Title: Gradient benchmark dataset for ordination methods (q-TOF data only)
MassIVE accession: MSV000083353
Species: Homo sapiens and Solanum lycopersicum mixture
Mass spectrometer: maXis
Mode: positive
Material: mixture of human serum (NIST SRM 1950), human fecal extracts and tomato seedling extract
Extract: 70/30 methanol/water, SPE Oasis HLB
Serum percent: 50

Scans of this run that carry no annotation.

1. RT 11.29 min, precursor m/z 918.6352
m/z (Th),RelativeIntensity
227.144,43
236.092,40
319.244,79
337.253,328
338.257,57
339.271,41
355.260,31
357.280,44
380.182,27
490.293,1000
491.300,353
492.306,98
508.304,100
509.303,58
526.315,70
846.560,33
882.598,27
901.594,28

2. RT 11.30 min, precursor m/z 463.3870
m/z (Th),RelativeIntensity
149.097,325
163.113,95
165.092,1000
166.097,112
175.113,69
177.092,161
187.110,50
189.087,51
189.128,60
191.108,201
203.108,138
203.145,86
205.124,270
217.127,56
219.139,101
231.142,67
289.224,50
427.358,129

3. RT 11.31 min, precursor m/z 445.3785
m/z (Th),RelativeIntensity
149.096,294
150.101,56
163.115,162
165.091,1000
166.097,101
175.111,94
177.092,175
179.105,66
187.112,54
189.092,96
191.107,241
203.108,143
203.148,51
204.113,57
205.123,251
219.141,126
231.137,104
247.167,61

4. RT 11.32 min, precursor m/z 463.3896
m/z (Th),RelativeIntensity
149.097,136
163.114,57
165.092,1000
166.094,108
175.114,55
177.092,148
187.112,35
189.092,44
189.127,51
191.108,189
203.107,146
203.143,53
205.124,256
206.126,36
219.139,119
231.139,85
427.356,120
428.358,41

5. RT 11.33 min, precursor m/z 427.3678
m/z (Th),RelativeIntensity
109.101,37
137.096,63
149.097,120
163.114,94
165.092,1000
166.097,93
175.113,52
177.092,137
187.113,46
189.091,58
189.130,38
191.108,200
201.128,43
203.108,113
203.143,36
205.123,198
217.124,40
219.138,76

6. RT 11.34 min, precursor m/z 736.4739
m/z (Th),RelativeIntensity
130.049,41
144.012,27
162.022,193
165.093,503
166.092,52
179.050,743
180.055,80
181.049,46
184.074,33
189.032,29
233.060,251
234.062,31
245.060,72
290.078,32
308.091,1000
309.093,136
310.090,44
428.364,45

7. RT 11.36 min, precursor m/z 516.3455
m/z (Th),RelativeIntensity
134.061,312
135.063,50
144.056,34
145.102,28
147.065,23
159.116,27
160.041,491
161.041,30
178.051,1000
179.055,165
196.060,114
220.062,44
238.072,525
239.077,83
252.140,34
283.269,29
374.263,69
396.297,29

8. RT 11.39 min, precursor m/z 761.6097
m/z (Th),RelativeIntensity
125.002,13
184.074,1000
185.076,71
186.076,15
301.214,15
381.297,295
382.300,77
403.281,632
404.284,151
405.285,42
758.577,15
759.574,16

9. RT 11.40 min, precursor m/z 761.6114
m/z (Th),RelativeIntensity
184.074,1000
185.077,79
186.082,27
285.241,12
301.214,11
335.252,11
381.297,394
382.301,106
403.282,829
404.286,235
405.293,30
445.292,12
758.569,14
759.571,19

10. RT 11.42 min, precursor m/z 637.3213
m/z (Th),RelativeIntensity
133.104,15
147.117,115
189.164,19
227.053,21
239.048,67
240.049,16
295.109,30
337.023,456
338.030,49
393.087,433
394.090,82
413.053,16
469.117,91
525.179,448
526.182,99
581.241,1000
582.245,282
583.250,45

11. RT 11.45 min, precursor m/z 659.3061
m/z (Th),RelativeIntensity
103.035,466
127.077,461
247.009,435
307.257,445
313.213,419
321.276,419
335.247,550
336.262,560
339.285,1000
340.288,786

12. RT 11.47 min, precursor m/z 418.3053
m/z (Th),RelativeIntensity
108.047,186
110.060,74
135.122,75
136.040,1000
137.046,122
152.037,304
154.052,239
180.030,132
204.068,125
218.084,116
222.081,81
232.100,110
236.095,165
246.111,141
250.109,208
274.138,90
288.161,115
400.287,120

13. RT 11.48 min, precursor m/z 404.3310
m/z (Th),RelativeIntensity
103.054,115
113.059,45
120.081,1000
121.081,55
125.021,61
133.974,46
135.970,53
155.006,47
166.048,42
166.085,200
173.031,42
176.000,42
311.947,42
321.276,50
402.379,43

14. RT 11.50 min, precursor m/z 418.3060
m/z (Th),RelativeIntensity
108.045,159
110.061,66
121.102,79
136.041,1000
137.044,89
152.035,359
154.050,194
180.031,132
204.067,98
218.082,114
222.080,102
232.098,106
236.093,95
246.115,115
250.110,100
260.130,78
292.157,66
400.285,108

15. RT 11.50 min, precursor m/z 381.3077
m/z (Th),RelativeIntensity
79.063,43
91.055,114
95.050,498
105.075,83
107.049,67
113.061,1000
118.087,81
123.087,54
123.124,77
128.061,45
131.086,50
135.119,61
143.005,48
145.099,51
267.120,43
303.268,56
305.145,43
321.275,88

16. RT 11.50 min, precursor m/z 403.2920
m/z (Th),RelativeIntensity
95.049,183
103.056,203
113.042,241
113.060,1000
115.965,304
116.970,185
117.957,213
120.083,905
121.070,233
123.081,167
125.023,521
166.057,207
171.044,239
247.937,247
278.963,171
311.947,183
321.264,175
321.289,227

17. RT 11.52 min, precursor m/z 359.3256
m/z (Th),RelativeIntensity
81.070,193
82.073,39
83.084,51
93.071,60
95.086,1000
96.088,127
97.101,155
103.040,39
107.087,67
109.102,829
110.103,49
111.118,78
123.117,232
137.133,60
151.151,40
207.212,36
263.274,58
281.286,100

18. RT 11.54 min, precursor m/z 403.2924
m/z (Th),RelativeIntensity
95.052,118
113.061,1000
114.061,83
117.964,137
125.019,262
133.097,101
133.972,85
135.107,95
137.063,152
148.965,200
239.199,261
247.936,135
248.919,93
301.255,97
373.971,104

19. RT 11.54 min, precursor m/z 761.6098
m/z (Th),RelativeIntensity
125.022,22
184.075,141
185.079,10
381.297,83
382.300,18
403.281,1000
404.284,263
405.289,36

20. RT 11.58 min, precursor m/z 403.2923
m/z (Th),RelativeIntensity
109.067,73
113.060,33
115.966,11
121.069,13
125.024,15
135.080,21
137.061,1000
138.064,137
139.065,10
149.096,27
151.075,27
163.075,119
164.083,10
177.092,304
178.095,50
179.099,17
191.107,119
192.112,24

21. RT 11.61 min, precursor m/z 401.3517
m/z (Th),RelativeIntensity
109.065,52
111.117,11
121.067,24
135.081,11
137.061,1000
138.064,79
149.097,26
151.077,55
162.068,13
163.077,105
164.080,12
177.092,334
178.095,29
191.108,120
192.111,15

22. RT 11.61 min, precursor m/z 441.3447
m/z (Th),RelativeIntensity
123.121,46
135.116,30
158.035,1000
159.037,131
160.047,159
175.005,40
175.114,32
176.046,59
189.168,32
197.062,33
199.075,208
200.082,64
219.179,35
303.276,27
305.284,538
306.285,144
307.298,41
422.312,48

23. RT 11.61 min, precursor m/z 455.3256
m/z (Th),RelativeIntensity
81.072,15
85.028,23
95.088,19
109.097,15
129.991,12
159.122,14
165.093,22
173.022,1000
174.027,76
175.040,31
191.032,36
197.946,14
203.113,14
209.080,14
213.044,15
305.281,62
437.298,41
438.300,12

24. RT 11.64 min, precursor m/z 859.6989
m/z (Th),RelativeIntensity
283.027,62
324.242,31
439.213,34
440.326,769
441.273,37
441.333,1000
442.337,261
443.339,60
481.318,35
485.353,52
598.428,43
599.430,62
599.501,62
856.637,39
856.683,30
857.502,43
857.663,171
859.694,56

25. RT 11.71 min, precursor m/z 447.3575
m/z (Th),RelativeIntensity
123.082,41
147.114,27
150.071,66
151.077,1000
152.081,129
165.093,143
166.097,35
175.112,40
177.093,121
190.136,29
191.109,261
192.110,54
203.143,32
205.121,81
206.128,46
400.342,58
428.319,30
429.329,40

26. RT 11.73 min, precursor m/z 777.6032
m/z (Th),RelativeIntensity
184.074,26
275.171,16
361.266,47
362.271,18
379.285,100
418.292,28
420.320,20
421.235,62
421.292,1000
422.296,249
423.296,38
437.189,29
479.201,23

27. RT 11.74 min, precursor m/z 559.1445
m/z (Th),RelativeIntensity
153.125,271
199.146,293
223.072,1000
224.064,299
225.046,604
226.051,330
227.043,813
228.046,271
299.061,318
301.055,476
324.040,489
339.181,315
356.077,442
357.071,517
358.074,318
373.090,321
421.300,287
423.345,268

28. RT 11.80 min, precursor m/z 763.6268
m/z (Th),RelativeIntensity
184.074,87
185.076,28
186.082,12
221.176,12
236.162,11
250.179,52
266.171,12
357.281,11
379.281,1000
380.285,196
381.295,20
407.313,433
408.273,10
408.317,104
409.321,18

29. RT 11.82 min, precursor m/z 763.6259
m/z (Th),RelativeIntensity
125.022,10
184.075,97
185.079,14
206.152,11
221.176,17
236.161,21
250.179,59
266.170,17
279.264,12
379.282,1000
380.285,205
381.285,23
403.282,15
407.313,433
408.315,107
409.324,12

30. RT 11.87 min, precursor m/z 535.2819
m/z (Th),RelativeIntensity
133.103,210
139.110,218
197.133,200
198.116,203
225.041,257
282.280,252
283.284,229
301.074,223
407.318,517
433.204,213
434.244,234
435.259,771
436.257,340
447.213,257
461.245,273
463.290,403
506.237,307
507.285,1000

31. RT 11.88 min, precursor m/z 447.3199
m/z (Th),RelativeIntensity
91.054,62
93.069,126
105.065,69
109.104,79
135.116,95
136.040,229
136.128,61
137.131,58
147.116,69
149.098,1000
150.103,60
161.131,63
165.089,96
175.157,65
209.023,67
387.287,398
388.293,133
445.276,63

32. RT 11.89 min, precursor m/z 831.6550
m/z (Th),RelativeIntensity
184.077,13
387.283,41
403.278,15
404.286,17
406.296,11
407.313,239
408.317,40
409.318,15
443.273,16
447.201,10
447.308,1000
448.207,15
448.311,325
449.314,45
573.498,33
574.493,10
829.039,10

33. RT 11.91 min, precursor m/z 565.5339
m/z (Th),RelativeIntensity
95.086,144
97.101,167
107.086,143
109.102,172
121.102,355
123.117,132
135.117,428
139.113,188
149.134,371
153.129,163
163.149,216
177.165,223
191.181,127
195.176,119
247.243,661
248.245,130
265.254,1000
266.258,211

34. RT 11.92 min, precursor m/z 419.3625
m/z (Th),RelativeIntensity
109.066,46
121.064,29
136.042,141
137.061,1000
138.067,202
149.100,43
150.068,62
152.035,77
153.055,52
161.059,52
163.077,181
177.092,743
178.095,126
191.108,228
192.114,55
203.022,34
400.335,78
401.337,44

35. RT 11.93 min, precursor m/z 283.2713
m/z (Th),RelativeIntensity
91.055,293
93.071,518
95.086,636
97.065,383
97.100,183
105.071,130
107.086,1000
109.101,556
111.081,306
111.117,234
121.102,854
135.118,975
136.119,158
139.114,187
149.133,465
153.129,190
163.149,138
177.165,253

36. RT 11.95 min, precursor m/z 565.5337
m/z (Th),RelativeIntensity
95.086,199
97.102,141
107.086,122
109.102,198
111.118,113
121.102,281
135.118,443
139.113,204
149.134,350
153.128,162
163.150,199
177.164,160
191.182,130
247.243,692
248.248,127
265.254,1000
266.257,259
529.497,119

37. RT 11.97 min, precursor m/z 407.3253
m/z (Th),RelativeIntensity
95.087,92
107.088,187
108.046,135
109.104,99
110.061,112
121.102,157
136.041,1000
137.044,117
138.056,84
154.053,96
159.119,83
321.208,161
339.220,511
340.229,80
357.234,158
388.292,89
389.288,79
405.300,153

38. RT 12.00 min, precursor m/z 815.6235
m/z (Th),RelativeIntensity
125.021,48
135.111,55
178.050,65
184.075,421
337.266,50
374.364,48
387.299,86
391.232,63
391.277,182
405.304,86
431.318,381
432.316,104
437.192,116
447.307,1000
448.309,257
522.351,59
799.542,47
812.622,56

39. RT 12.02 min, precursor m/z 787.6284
m/z (Th),RelativeIntensity
184.074,398
185.078,30
345.279,10
360.325,15
365.139,12
401.294,20
402.305,21
403.283,23
405.298,1000
406.303,279
407.311,54

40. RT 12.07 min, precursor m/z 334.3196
m/z (Th),RelativeIntensity
91.056,693
93.070,649
95.086,1000
98.063,732
105.071,344
109.102,846
110.059,416
121.102,678
135.113,322
154.126,935
166.121,385
167.129,411
182.154,327
196.174,534
236.887,344
261.223,502
266.249,353
278.253,452

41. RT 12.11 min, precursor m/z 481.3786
m/z (Th),RelativeIntensity
153.991,645
157.019,1000
159.005,735
165.097,777
168.012,669
191.049,653
201.038,868
209.123,678
224.915,785
244.884,818
272.936,653
284.905,793
289.932,851
292.931,636
302.956,636
339.997,744
357.015,735
376.218,917

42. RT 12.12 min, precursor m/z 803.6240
m/z (Th),RelativeIntensity
184.076,21
185.138,12
278.246,18
361.273,26
405.297,1000
406.221,13
406.301,237
407.301,27
421.136,23
421.174,17
421.292,814
422.295,214
423.291,27
439.150,16
521.191,12
522.189,11

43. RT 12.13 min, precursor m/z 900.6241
m/z (Th),RelativeIntensity
245.153,121
309.262,344
337.247,116
338.253,89
339.269,206
355.263,1000
356.268,155
357.280,309
358.281,106
405.298,94
492.312,185
508.306,855
509.305,409
711.531,209
864.576,497
865.580,264
866.577,109
882.592,87

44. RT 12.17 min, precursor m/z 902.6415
m/z (Th),RelativeIntensity
136.039,34
149.135,27
192.066,30
201.167,69
243.170,31
321.257,37
339.272,154
340.270,34
355.264,28
357.278,140
358.286,32
396.222,34
405.302,46
492.311,1000
493.316,234
494.321,55
508.307,77
864.588,25

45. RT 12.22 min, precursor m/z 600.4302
m/z (Th),RelativeIntensity
133.104,125
147.082,121
151.078,124
163.113,173
165.092,493
173.096,131
181.123,159
189.129,163
203.145,228
221.153,1000
222.156,215
240.189,126
247.171,227
313.215,134
339.223,198
340.242,309
352.244,202
440.291,137

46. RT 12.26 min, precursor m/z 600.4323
m/z (Th),RelativeIntensity
145.102,158
147.080,151
163.114,134
165.093,591
181.125,196
203.144,348
211.150,133
221.155,1000
222.160,130
234.161,131
247.171,208
274.196,157
287.203,128
325.214,127
340.240,340
352.240,125
427.281,133
440.295,257

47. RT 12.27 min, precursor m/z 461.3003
m/z (Th),RelativeIntensity
121.104,30
133.102,45
135.117,34
137.097,31
149.098,63
164.084,90
165.092,1000
166.094,121
177.096,47
191.104,38
199.025,34
200.118,38
204.119,33
205.124,55
206.127,27
227.142,27
401.270,94
414.348,49

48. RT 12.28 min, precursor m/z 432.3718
m/z (Th),RelativeIntensity
122.073,31
123.086,26
135.083,47
138.067,30
150.068,244
151.077,1000
152.081,121
164.083,34
173.098,24
175.077,51
177.092,48
189.094,60
191.107,234
203.108,37
205.118,46
218.133,31
414.349,395
415.356,111

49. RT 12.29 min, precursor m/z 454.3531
m/z (Th),RelativeIntensity
79.057,250
119.065,241
120.083,262
148.124,241
172.050,1000
175.146,244
189.001,370
199.061,382
206.168,283
213.080,253
220.871,253
224.098,916
256.154,235
305.281,870

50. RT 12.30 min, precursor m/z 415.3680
m/z (Th),RelativeIntensity
95.087,12
123.081,58
135.081,14
151.077,1000
152.080,87
161.133,22
163.113,21
165.093,24
173.099,18
176.086,16
177.092,114
178.094,14
191.108,334
192.112,35
205.124,77
255.214,19
273.223,27

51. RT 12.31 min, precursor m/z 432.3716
m/z (Th),RelativeIntensity
107.051,12
122.073,19
123.081,30
137.060,18
150.070,217
151.076,1000
152.082,125
163.075,15
164.086,18
175.078,33
177.093,43
189.092,36
191.108,241
192.112,31
203.110,20
205.124,31
414.347,451
415.351,137

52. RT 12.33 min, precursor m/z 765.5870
m/z (Th),RelativeIntensity
184.075,89
195.139,36
201.164,32
215.184,35
229.200,31
261.188,58
309.259,152
310.261,33
337.252,115
338.256,53
339.267,63
355.264,497
356.269,138
357.279,1000
358.284,208
373.276,122
729.548,79
730.553,62

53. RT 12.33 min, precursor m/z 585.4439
m/z (Th),RelativeIntensity
109.102,1000
119.086,291
131.085,217
133.102,262
143.086,177
145.103,295
157.106,372
159.119,369
169.101,268
171.120,193
175.150,421
183.115,250
197.135,430
199.149,192
209.133,511
211.147,189
221.153,300
558.012,456

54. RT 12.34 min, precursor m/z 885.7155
m/z (Th),RelativeIntensity
279.237,36
451.192,40
453.335,115
454.344,1000
455.346,386
456.355,43
512.083,35
885.709,85

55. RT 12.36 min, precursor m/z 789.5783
m/z (Th),RelativeIntensity
95.089,29
115.970,28
184.075,1000
185.086,105
243.088,35
299.253,40
395.247,52
397.265,31
403.277,37
405.300,63
407.314,920
408.318,124
415.280,45
416.290,41
632.480,31
771.537,28
787.426,42
787.550,680

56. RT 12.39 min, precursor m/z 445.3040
m/z (Th),RelativeIntensity
107.088,203
119.088,193
121.102,164
135.078,125
137.093,122
147.118,356
149.087,154
164.084,170
165.095,292
177.098,123
191.179,228
203.179,136
246.954,143
303.270,180
304.267,194
339.224,128
385.270,1000
386.277,414

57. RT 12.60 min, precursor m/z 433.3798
m/z (Th),RelativeIntensity
123.082,61
124.083,11
135.083,16
150.069,45
151.077,1000
152.080,148
153.086,15
177.091,24
189.092,12
189.129,15
191.109,139
192.115,16
205.125,63
206.124,12
414.344,27

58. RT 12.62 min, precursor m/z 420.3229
m/z (Th),RelativeIntensity
95.084,22
97.101,23
98.105,25
108.045,106
109.101,50
110.057,50
136.040,1000
137.044,75
138.058,48
154.053,155
164.034,43
206.075,27
234.104,25
248.126,48
276.159,26
376.319,46
402.297,121
403.306,51

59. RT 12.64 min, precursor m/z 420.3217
m/z (Th),RelativeIntensity
95.085,20
108.045,129
109.049,21
109.101,22
110.062,83
136.040,1000
137.044,76
138.057,34
154.051,115
164.038,34
206.083,20
220.100,23
234.113,19
262.142,22
267.271,22
376.320,64
402.300,129
403.305,36

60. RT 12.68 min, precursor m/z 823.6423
m/z (Th),RelativeIntensity
184.067,114
217.197,62
299.257,90
300.265,89
357.285,55
401.339,71
420.311,253
421.326,103
423.309,1000
424.312,289
464.270,91
689.252,55

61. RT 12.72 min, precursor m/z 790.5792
m/z (Th),RelativeIntensity
125.022,43
133.083,15
184.075,265
185.074,28
186.079,14
262.255,29
313.275,110
314.273,22
360.232,35
362.307,16
380.321,13
405.297,1000
406.301,401
407.306,71
409.181,14
434.260,13
654.488,22
672.492,46

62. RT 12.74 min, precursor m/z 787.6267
m/z (Th),RelativeIntensity
86.099,12
104.110,10
125.022,40
184.074,634
185.078,55
262.252,17
280.275,12
313.274,25
345.273,13
405.202,15
405.297,1000
406.302,246
407.306,27
524.500,28
525.511,22
672.488,13

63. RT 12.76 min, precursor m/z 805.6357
m/z (Th),RelativeIntensity
180.105,243
184.074,867
264.846,62
280.257,79
301.157,235
313.271,134
363.252,54
405.249,78
405.297,795
406.297,281
423.306,1000
424.315,238
486.263,103
501.311,77
504.276,55
546.489,57
666.381,81
789.469,75

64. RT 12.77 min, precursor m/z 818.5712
m/z (Th),RelativeIntensity
86.097,66
184.076,199
262.254,400
263.251,115
280.268,139
299.259,1000
300.265,140
301.270,75
342.289,74
360.229,99
404.312,70
417.267,76
422.323,188
423.307,205
640.464,205
658.484,344
659.493,164
818.576,67

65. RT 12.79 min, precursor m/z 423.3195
m/z (Th),RelativeIntensity
111.110,414
113.003,419
136.039,1000
137.033,532
137.098,451
183.026,596
191.017,451
195.056,468
237.113,419
322.834,430
363.288,995
364.296,935

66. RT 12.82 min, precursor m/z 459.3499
m/z (Th),RelativeIntensity
85.070,32
137.064,46
144.055,33
144.080,173
167.035,37
222.079,48
223.067,34
223.092,126
224.095,1000
225.100,212
237.101,199
238.107,35
250.108,33
333.096,34
361.231,57
362.222,48
377.250,52
431.338,76

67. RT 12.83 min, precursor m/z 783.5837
m/z (Th),RelativeIntensity
125.001,19
133.101,17
184.074,1000
185.076,46
208.066,45
215.182,31
217.190,22
229.198,15
274.111,14
321.266,23
339.270,34
340.271,23
354.174,21
385.277,27
423.313,24
464.286,216
465.283,123
524.503,34

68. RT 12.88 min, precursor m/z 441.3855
m/z (Th),RelativeIntensity
95.088,476
121.100,920
135.119,529
137.129,567
149.097,765
149.138,759
161.137,647
167.066,508
177.167,780
187.152,791
189.161,631
203.139,567
215.179,476
217.158,818
217.199,599
235.168,845
262.220,503
287.240,1000

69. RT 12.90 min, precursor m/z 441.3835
m/z (Th),RelativeIntensity
109.103,298
123.117,397
135.082,412
135.119,610
137.135,311
147.119,309
149.097,497
149.134,374
161.135,260
163.114,337
175.152,342
177.161,290
189.167,449
233.193,583
235.172,804
287.238,1000
288.240,304
423.361,375

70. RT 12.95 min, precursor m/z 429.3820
m/z (Th),RelativeIntensity
135.091,29
137.063,34
137.089,30
151.075,76
163.071,36
164.078,41
165.093,1000
166.094,145
173.129,32
177.087,30
191.108,108
203.095,33
205.117,49
206.125,52
215.191,28

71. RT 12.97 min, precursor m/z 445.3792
m/z (Th),RelativeIntensity
137.094,64
149.098,78
163.112,69
164.084,197
165.092,1000
166.097,110
175.116,67
177.093,88
179.107,45
189.092,62
189.135,72
191.108,78
203.108,72
205.123,218
219.138,48
231.138,45
428.363,342
429.372,74

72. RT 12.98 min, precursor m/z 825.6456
m/z (Th),RelativeIntensity
147.117,25
184.076,40
201.166,26
227.178,32
241.197,28
287.205,36
338.314,27
357.283,180
358.293,53
379.293,53
397.242,29
397.308,1000
398.247,27
398.312,258
399.317,29
753.585,37
754.593,26
771.607,30

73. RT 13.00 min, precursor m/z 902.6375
m/z (Th),RelativeIntensity
215.179,21
229.161,27
236.096,33
321.257,52
339.269,125
340.276,22
357.279,83
358.284,34
492.231,40
492.310,1000
493.314,357
494.318,56
510.320,48
848.593,45
849.573,24
866.589,43
867.592,24
884.611,35

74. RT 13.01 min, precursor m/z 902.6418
m/z (Th),RelativeIntensity
215.179,29
229.160,23
236.096,39
321.259,42
339.266,154
340.272,25
357.280,102
358.281,26
382.206,17
492.310,1000
493.315,349
494.319,56
510.321,46
511.325,17
848.584,30
866.594,28
867.598,18
884.606,23
